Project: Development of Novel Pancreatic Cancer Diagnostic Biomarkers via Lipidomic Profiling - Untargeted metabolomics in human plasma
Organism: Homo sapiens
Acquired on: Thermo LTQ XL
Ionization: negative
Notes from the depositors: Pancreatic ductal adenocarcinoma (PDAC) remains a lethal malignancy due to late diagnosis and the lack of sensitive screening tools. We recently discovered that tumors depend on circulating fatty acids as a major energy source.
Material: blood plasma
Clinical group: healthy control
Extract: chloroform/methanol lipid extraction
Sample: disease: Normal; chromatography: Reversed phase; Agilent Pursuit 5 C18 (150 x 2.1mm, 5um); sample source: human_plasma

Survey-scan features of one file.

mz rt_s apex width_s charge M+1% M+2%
170.9 138 1.6e5 52 - - -
103.0 140 6.1e5 58 - - -
105.0 140 2.1e5 63 - - -
267.1 146 1.5e5 7 - - -
311.2 146 5.3e4 5 - - -
166.9 147 5.1e4 7 - - -
228.9 150 6.0e4 26 - - -
141.0 152 6.6e4 10 - - -
232.9 152 7.5e4 32 - - -
265.1 157 9.7e4 8 - - -
175.0 159 2.5e5 87 - - -
253.1 159 2.8e5 9 - - -
233.2 159 2.7e5 8 - - -
91.0 163 3.9e5 5 - - -
238.9 163 9.8e4 46 - - -
141.0 163 5.6e4 3 - - -
119.9 164 5.3e4 6 - - -
277.1 165 7.8e4 6 - - -
113.0 169 1.2e6 82 - - -
91.0 169 6.3e5 2 - - -
242.9 169 8.9e4 43 - - -
141.0 169 6.8e4 3 - - -
159.0 169 6.5e4 33 - - -
311.2 176 1.4e5 13 - - -
229.1 178 4.9e4 10 - - -
315.3 182 6.4e4 2 - - -
91.0 184 5.5e5 9 - - -
427.3 184 1.4e6 6 1 24 -
429.3 184 4.2e5 6 1 24 -
391.3 185 5.8e6 7 1 26 3
454.3 185 1.4e5 5 - - -
459.3 187 4.0e5 7 1 26 -
449.3 187 2.7e5 8 - - -
164.9 189 6.6e4 10 - - -
325.2 191 1.6e5 12 - - -
241.2 191 4.8e4 2 - - -
250.1 192 6.3e5 6 1 16 -
170.9 192 8.2e4 20 - - -
293.2 192 5.7e4 4 - - -
376.2 193 6.4e4 2 - - -
